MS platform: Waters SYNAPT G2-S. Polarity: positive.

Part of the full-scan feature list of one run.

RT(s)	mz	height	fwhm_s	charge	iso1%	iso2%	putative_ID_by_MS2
119	171.063	2.4e4	21	-	-	-
119	137.060	2.0e4	29	-	-	-
119	207.111	2.0e4	34	-	-	-
119	130.050	2.0e4	21	-	-	-
119	195.113	1.9e4	25	-	-	-
119	344.207	1.7e4	13	-	-	-
119	307.127	1.6e4	12	-	-	-
119	104.050	1.4e4	33	-	-	-
119	229.119	1.1e4	17	-	-	-
119	238.107	9.2e3	21	-	-	-
119	286.140	9.1e3	17	-	-	-
119	126.092	8.1e3	21	-	-	-
119	156.077	7.8e3	17	-	-	-
119	110.072	7.7e3	21	-	-	-
119	154.087	6.5e3	17	-	-	-
119	155.070	6.5e3	17	-	-	-
119	269.111	5.9e3	17	-	-	-
119	362.155	5.7e3	17	-	-	-
119	267.133	5.1e3	21	-	-	-
119	173.056	4.4e3	25	-	-	-
119	213.123	4.3e3	24	-	-	-
119	183.113	4.3e3	25	-	-	-
119	237.123	4.0e3	12	-	-	-
119	299.160	3.8e3	24	-	-	-
122	188.071	8.5e5	24	-	-	-	C11H10NO2+
122	146.061	3.8e5	17	-	-	-
122	316.175	3.2e5	12	-	-	-
122	151.039	1.6e5	22	-	-	-
122	144.081	1.3e5	24	-	-	-
122	118.066	1.1e5	17	-	-	-
122	385.146	8.7e4	12	-	-	-
122	205.097	8.4e4	24	-	-	-
122	302.196	5.7e4	21	1	16	-
122	281.149	3.6e4	24	-	-	-
122	309.142	3.3e4	17	-	-	-
122	281.113	3.0e4	25	-	-	-
122	120.045	2.7e4	24	-	-	-
122	132.102	2.6e4	13	-	-	-
122	132.081	2.0e4	21	-	-	-
122	399.125	1.8e4	38	-	-	-
122	123.045	1.5e4	17	-	-	-
122	115.055	1.4e4	21	-	-	-
122	269.149	1.3e4	21	-	-	-
122	245.099	1.1e4	13	-	-	-
122	160.076	8.0e3	21	-	-	-
122	211.058	7.4e3	21	-	-	-
122	255.084	7.0e3	24	-	-	-
122	326.159	6.2e3	21	-	-	-
122	387.161	5.7e3	25	-	-	-
122	117.071	4.1e3	25	-	-	-
122	222.096	3.9e3	41	-	-	-
127	244.155	7.4e5	25	-	-	-
127	185.081	1.3e5	25	-	-	-
127	317.121	1.2e5	17	-	-	-
127	288.180	5.3e4	21	-	-	-
127	153.055	3.6e4	17	-	-	-
127	162.055	2.9e4	13	-	-	-
127	166.087	2.8e4	17	-	-	-
127	197.129	1.8e4	17	-	-	-
127	125.060	1.7e4	17	-	-	-
127	235.108	1.4e4	12	-	-	-
127	263.139	1.4e4	24	-	-	-
127	400.126	1.0e4	22	-	-	-
127	210.113	1.0e4	17	-	-	-
127	195.065	9.9e3	25	-	-	-
127	165.055	6.8e3	29	-	-	-
127	327.141	6.7e3	13	-	-	-
127	425.141	6.1e3	33	1	29	-
127	151.076	4.5e3	22	-	-	-
127	208.097	4.2e3	25	-	-	-
131	318.191	2.0e5	34	-	-	-
131	427.157	5.6e3	37	-	-	-
131	293.115	5.5e3	24	-	-	-
131	301.085	5.5e3	29	-	-	-
131	249.115	4.2e3	34	-	-	-
131	403.158	4.0e3	41	-	-	-
136	395.094	6.5e4	16	-	-	-
136	263.103	2.1e4	12	-	-	-
136	304.212	1.4e4	17	-	-	-
136	225.073	1.4e4	21	-	-	-
136	439.156	1.3e4	29	-	-	-
136	179.070	1.2e4	16	-	-	-
136	381.115	1.1e4	29	1	20	-
136	229.155	1.0e4	21	-	-	-
136	133.102	8.3e3	24	-	-	-
136	134.060	8.0e3	38	-	-	-
136	197.080	7.9e3	24	-	-	-
136	223.133	6.5e3	24	-	-	-
136	314.196	6.3e3	21	-	-	-
136	379.098	4.4e3	25	-	-	-
139	254.115	1.8e6	17	-	-	-	Triamterene, C12H11N7 [M+H]+
139	130.050	1.2e6	12	1	4	-
139	287.100	1.1e6	12	-	-	-	C13H16N2O4 [M+Na]+
139	265.118	7.1e5	12	-	-	-	C13H16N2O4 [M+H]+
139	136.076	1.5e5	12	-	-	-
139	129.067	1.5e5	12	-	-	-
139	247.108	1.2e5	17	-	-	-
139	147.077	8.0e4	21	-	-	-
139	243.134	4.5e4	17	-	-	-
139	220.097	2.6e4	25	-	-	-
